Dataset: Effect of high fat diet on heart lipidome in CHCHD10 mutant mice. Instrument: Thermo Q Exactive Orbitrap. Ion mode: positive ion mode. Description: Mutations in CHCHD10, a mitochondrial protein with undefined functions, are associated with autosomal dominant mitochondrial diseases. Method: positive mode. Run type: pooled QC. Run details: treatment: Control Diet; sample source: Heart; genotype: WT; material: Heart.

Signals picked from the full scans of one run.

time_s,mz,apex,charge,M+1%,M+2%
1257,996.7331,1.9e6,1,68,-
1257,624.5551,1.7e6,-,-,-
1257,626.5131,1.4e6,-,-,-
1257,784.6135,1.2e6,-,-,-
1259,762.6364,1.8e6,1,54,-
1259,779.5753,1.7e6,-,-,-
1259,904.6771,1.6e6,1,51,18
1259,894.6265,7.7e5,-,-,-
1259,1022.7487,6.3e5,-,-,-
1259,750.6232,5.2e5,-,-,-
1259,603.5319,4.7e5,-,-,-
1260,568.5660,2.5e6,1,40,-
1260,738.6256,1.2e6,1,43,-
1260,865.6467,8.2e5,-,-,-
1260,615.4947,6.8e5,1,38,-
1260,744.5538,5.1e5,-,-,-
1260,567.5536,4.7e5,-,-,-
1261,800.6603,2.2e6,-,-,-
1261,733.5159,1.1e6,1,49,-
1261,771.6376,8.3e5,1,49,-
1261,784.5807,8.1e5,1,46,-
1261,742.6181,4.5e5,-,-,-
1262,669.5442,3.5e6,1,48,-
1262,670.5758,2.4e6,-,-,-
1262,717.5414,2.3e6,1,58,-
1262,641.5106,2.1e6,1,37,-
1262,832.6200,1.9e6,1,43,-
1262,822.6398,1.6e6,-,-,-
1262,675.5316,6.6e5,-,-,-
1262,311.2363,6.2e5,-,-,-
1262,651.5337,5.8e5,-,-,-
1262,665.4599,5.6e5,-,-,-
1262,751.5596,5.5e5,-,-,-
1262,635.5407,5.2e5,-,-,-
1262,798.5944,4.3e5,-,-,-
1264,707.4999,7.6e6,1,48,-
1264,627.5347,7.4e6,1,47,11
1264,644.5604,5.1e6,1,40,8
1264,902.6982,4.5e6,1,66,-
1264,800.6145,3.7e6,1,46,-
1264,341.3044,3.3e6,1,22,-
1264,649.5158,2.2e6,1,47,-
1264,654.5529,1.2e6,-,-,-
1264,609.5236,9.2e5,-,-,-
1264,894.6923,9.0e5,1,60,-
1264,618.5213,8.7e5,-,-,-
1264,918.6939,8.3e5,1,72,-
1264,822.5967,7.8e5,1,50,-
1264,657.4843,7.8e5,-,-,-
1264,665.4893,7.6e5,1,46,-
1264,599.5025,6.6e5,-,-,-
1265,602.5470,4.2e6,1,33,-
1265,564.6436,4.1e6,1,41,-
1265,709.5158,3.8e6,1,43,17
1265,828.6470,3.3e6,1,64,-
1265,782.6483,2.0e6,1,52,-
1265,828.5873,2.0e6,1,52,-
1265,850.6303,1.9e6,-,-,-
1265,683.4999,1.8e6,1,55,-
1265,756.6330,1.5e6,1,62,56
1265,665.5822,5.1e5,-,-,-
1265,544.5448,4.9e5,-,-,-
1265,681.6857,4.8e5,1,54,-
1265,766.5754,4.6e5,-,-,-
1265,818.5628,4.5e5,-,-,-
1267,667.5260,5.5e6,1,50,-
1267,758.6011,3.3e6,1,39,-
1267,796.5818,3.0e6,1,48,-
1267,650.5708,3.0e6,1,38,15
1267,671.5578,2.9e6,1,50,13
1267,728.5927,1.3e6,1,43,-
1267,909.7068,1.2e6,1,61,24
1267,600.5197,1.2e6,-,-,-
1267,632.5970,9.4e5,1,41,-
1267,879.7011,8.3e5,-,-,-
1267,625.5585,6.9e5,-,-,-
1267,389.3042,6.9e5,-,-,-
1267,655.5262,6.2e5,-,-,-
1267,893.6799,5.3e5,-,-,-
1268,748.5838,5.7e6,1,51,9
1268,612.5915,3.4e6,1,37,15
1268,1145.1234,1.3e6,1,71,37
1268,676.5290,6.0e5,-,-,-
1268,694.7163,5.1e5,-,-,-
1269,1152.1059,6.7e6,1,82,27
1269,609.6033,5.8e6,1,34,-
1269,626.5345,4.6e6,-,-,-
1269,603.5209,4.5e6,1,48,13
1269,623.6185,3.8e6,-,-,-
1269,824.6148,2.8e6,-,-,-
1269,310.3098,2.5e6,1,16,-
1269,282.2785,1.8e6,1,24,-
1269,960.7325,1.7e6,1,89,24
1269,982.7143,1.2e6,1,66,-
1269,720.6708,1.2e6,1,40,-
1269,770.5652,1.1e6,1,48,-
1269,698.5916,9.8e5,1,53,-
1269,309.3255,8.0e5,-,-,-
1269,745.6208,7.3e5,-,-,-
1269,1167.1061,7.2e5,-,-,-
